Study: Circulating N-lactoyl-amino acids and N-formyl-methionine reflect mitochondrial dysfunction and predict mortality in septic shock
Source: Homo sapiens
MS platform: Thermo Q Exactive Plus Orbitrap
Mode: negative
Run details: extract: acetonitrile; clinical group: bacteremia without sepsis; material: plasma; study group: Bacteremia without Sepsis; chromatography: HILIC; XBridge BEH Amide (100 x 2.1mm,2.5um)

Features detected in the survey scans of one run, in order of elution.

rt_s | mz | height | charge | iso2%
218 | 257.089 | 3.0e4 | - | -
218 | 118.059 | 3.0e4 | - | -
218 | 316.970 | 3.0e4 | - | -
218 | 692.670 | 2.9e4 | - | -
219 | 199.038 | 7.0e5 | 1 | 30
219 | 262.620 | 5.5e5 | 2 | -
219 | 307.086 | 4.8e5 | - | -
219 | 197.958 | 2.3e5 | - | -
219 | 526.248 | 1.8e5 | - | -
219 | 296.617 | 1.2e5 | - | -
219 | 264.626 | 9.8e4 | - | -
219 | 163.061 | 9.3e4 | - | -
219 | 280.993 | 5.4e4 | - | -
219 | 282.991 | 5.3e4 | - | -
219 | 694.667 | 5.2e4 | - | -
219 | 335.102 | 4.7e4 | - | -
219 | 498.991 | 4.7e4 | - | -
219 | 695.333 | 4.7e4 | - | -
219 | 318.968 | 4.1e4 | - | -
219 | 241.965 | 3.7e4 | - | -
219 | 499.656 | 3.7e4 | - | -
219 | 199.970 | 2.8e4 | - | -
220 | 139.985 | 5.3e5 | - | -
220 | 350.088 | 1.0e5 | - | -
220 | 217.062 | 7.8e4 | - | -
220 | 611.380 | 7.5e4 | - | -
220 | 302.928 | 5.5e4 | - | -
220 | 252.088 | 5.4e4 | - | -
220 | 336.160 | 5.2e4 | - | -
220 | 98.036 | 5.0e4 | - | -
220 | 167.035 | 4.1e4 | - | -
220 | 837.506 | 3.0e4 | - | -
222 | 195.976 | 2.9e5 | - | -
222 | 264.101 | 2.7e5 | - | -
222 | 74.940 | 2.3e5 | - | -
222 | 127.051 | 2.2e5 | - | -
222 | 197.973 | 1.5e5 | - | -
222 | 123.949 | 1.3e5 | - | -
222 | 156.067 | 1.2e5 | - | -
222 | 134.013 | 9.0e4 | - | -
222 | 108.920 | 8.6e4 | - | -
222 | 200.951 | 8.1e4 | - | -
222 | 242.961 | 7.1e4 | - | -
222 | 693.335 | 6.0e4 | - | -
222 | 291.210 | 5.4e4 | - | -
222 | 356.983 | 4.8e4 | - | -
222 | 839.337 | 4.8e4 | - | -
222 | 126.056 | 4.7e4 | - | -
222 | 783.671 | 4.6e4 | - | -
222 | 218.941 | 4.2e4 | - | -
222 | 355.985 | 4.2e4 | - | -
222 | 462.990 | 4.0e4 | - | -
222 | 696.664 | 4.0e4 | - | -
222 | 120.038 | 3.7e4 | - | -
222 | 945.011 | 3.6e4 | - | -
222 | 246.983 | 3.4e4 | - | -
222 | 835.343 | 3.3e4 | - | -
223 | 128.035 | 8.6e5 | - | -
223 | 261.007 | 6.1e5 | - | -
223 | 142.973 | 5.4e5 | - | -
223 | 87.973 | 4.0e5 | - | -
223 | 286.115 | 3.7e5 | 2 | -
223 | 159.066 | 3.1e5 | - | -
223 | 89.970 | 2.8e5 | - | -
223 | 108.030 | 2.3e5 | - | -
223 | 112.015 | 1.8e5 | - | -
223 | 125.946 | 1.4e5 | - | -
223 | 178.051 | 1.3e5 | - | -
223 | 106.923 | 8.8e4 | - | -
223 | 288.779 | 8.7e4 | - | -
223 | 121.033 | 8.3e4 | - | -
223 | 481.245 | 7.0e4 | - | -
223 | 91.967 | 6.4e4 | - | -
223 | 125.001 | 5.8e4 | - | -
223 | 248.980 | 4.8e4 | - | -
223 | 303.980 | 4.6e4 | - | -
223 | 233.045 | 4.3e4 | - | -
223 | 140.046 | 4.1e4 | - | -
223 | 197.022 | 4.0e4 | - | -
223 | 943.511 | 4.0e4 | 1 | -
224 | 112.999 | 6.8e5 | 1 | 17
224 | 131.035 | 5.8e5 | - | -
224 | 112.986 | 4.8e5 | - | -
224 | 166.018 | 4.6e5 | - | -
224 | 158.082 | 4.5e5 | - | -
224 | 322.126 | 4.5e5 | 2 | -
224 | 145.051 | 4.3e5 | - | -
224 | 119.045 | 4.1e5 | - | -
224 | 105.019 | 3.6e5 | - | -
224 | 173.082 | 3.1e5 | - | -
224 | 130.051 | 2.8e5 | - | -
224 | 126.031 | 2.8e5 | - | -
224 | 187.098 | 2.8e5 | - | -
224 | 196.028 | 2.2e5 | - | -
224 | 127.015 | 2.1e5 | - | -
224 | 347.047 | 1.6e5 | - | -
224 | 137.024 | 1.5e5 | - | -
224 | 483.191 | 1.5e5 | - | -
224 | 222.077 | 1.5e5 | - | -
224 | 114.056 | 1.4e5 | - | -
224 | 125.036 | 1.4e5 | - | -
224 | 217.035 | 1.3e5 | - | -
224 | 157.062 | 1.3e5 | - | -
224 | 138.002 | 1.3e5 | - | -
224 | 172.062 | 1.2e5 | - | -
224 | 91.051 | 1.2e5 | - | -
224 | 120.049 | 1.1e5 | - | -
224 | 156.030 | 9.1e4 | - | -
224 | 171.066 | 8.3e4 | - | -
224 | 201.113 | 8.2e4 | - | -
224 | 133.066 | 7.9e4 | - | -
224 | 157.050 | 7.5e4 | - | -
224 | 121.044 | 7.2e4 | - | -
224 | 329.483 | 7.1e4 | - | -
224 | 138.020 | 6.8e4 | - | -
224 | 133.061 | 6.7e4 | - | -
224 | 169.062 | 4.8e4 | - | -
224 | 84.029 | 4.7e4 | - | -
224 | 100.041 | 4.3e4 | - | -
224 | 153.030 | 3.7e4 | - | -
225 | 167.046 | 8.8e5 | 1 | -
225 | 88.004 | 8.8e5 | 1 | 10
225 | 129.056 | 7.0e5 | 1 | -
225 | 147.066 | 6.9e5 | - | -
225 | 151.026 | 6.8e5 | - | -
225 | 125.995 | 6.6e5 | - | -
225 | 144.067 | 6.3e5 | 1 | -
225 | 151.007 | 6.2e5 | - | -
225 | 93.997 | 6.1e5 | - | -
225 | 94.981 | 6.1e5 | - | -
225 | 171.086 | 5.4e5 | - | -
225 | 144.030 | 4.8e5 | - | -
225 | 79.957 | 4.6e5 | - | -
225 | 145.014 | 4.3e5 | - | -
225 | 129.036 | 4.0e5 | - | -
225 | 189.004 | 3.9e5 | - | -
225 | 283.264 | 3.8e5 | 1 | -
225 | 271.626 | 3.1e5 | - | -
225 | 275.023 | 3.0e5 | - | -
225 | 314.056 | 3.0e5 | - | -
225 | 134.865 | 2.8e5 | - | -
225 | 125.991 | 2.7e5 | - | -
225 | 180.012 | 2.6e5 | - | -
225 | 281.249 | 2.6e5 | 1 | -
225 | 251.021 | 2.5e5 | - | -
225 | 224.056 | 2.4e5 | - | -
225 | 72.993 | 2.3e5 | - | -
225 | 469.175 | 2.3e5 | - | -
225 | 254.039 | 2.2e5 | - | -
225 | 111.045 | 2.2e5 | - | -
225 | 126.996 | 2.2e5 | - | -
225 | 210.033 | 2.1e5 | - | -
225 | 124.996 | 2.1e5 | - | -
225 | 253.083 | 1.9e5 | - | -
225 | 255.160 | 1.9e5 | - | -
225 | 188.093 | 1.9e5 | - | -
225 | 186.114 | 1.8e5 | - | -
225 | 106.055 | 1.8e5 | - | -
225 | 112.040 | 1.7e5 | - | -
225 | 279.233 | 1.6e5 | - | -
225 | 92.975 | 1.5e5 | - | -
225 | 309.055 | 1.4e5 | - | -
225 | 159.030 | 1.4e5 | - | -
225 | 137.987 | 1.4e5 | - | -
225 | 143.035 | 1.4e5 | - | -
225 | 187.061 | 1.4e5 | - | -
225 | 284.991 | 1.3e5 | - | -
225 | 136.863 | 1.3e5 | - | -
225 | 252.080 | 1.2e5 | - | -
225 | 139.016 | 1.1e5 | - | -
225 | 250.024 | 1.1e5 | - | -
225 | 139.051 | 1.0e5 | - | -
225 | 332.017 | 1.0e5 | - | -
225 | 123.048 | 1.0e5 | - | -
225 | 99.045 | 9.9e4 | - | -
225 | 110.025 | 9.9e4 | - | -
225 | 288.010 | 9.6e4 | - | -
225 | 123.056 | 9.3e4 | - | -
225 | 171.103 | 8.5e4 | - | -
225 | 208.062 | 8.4e4 | - | -
225 | 253.218 | 8.4e4 | - | -
225 | 155.046 | 8.0e4 | - | -
225 | 123.020 | 7.9e4 | - | -
225 | 185.082 | 7.7e4 | - | -
225 | 297.243 | 5.4e4 | - | -
225 | 227.202 | 5.2e4 | - | -
225 | 140.035 | 4.5e4 | - | -
225 | 138.031 | 4.4e4 | - | -
225 | 112.004 | 4.1e4 | - | -
226 | 115.040 | 4.8e5 | - | -
226 | 74.025 | 4.7e5 | - | -
226 | 132.868 | 4.4e5 | - | -
226 | 195.033 | 3.8e5 | - | -
226 | 128.047 | 3.2e5 | - | -
226 | 180.034 | 2.9e5 | - | -
226 | 305.055 | 2.3e5 | - | -
226 | 139.007 | 1.9e5 | - | -
226 | 150.056 | 1.6e5 | - | -
226 | 158.046 | 1.5e5 | - | -
226 | 290.644 | 1.4e5 | - | -
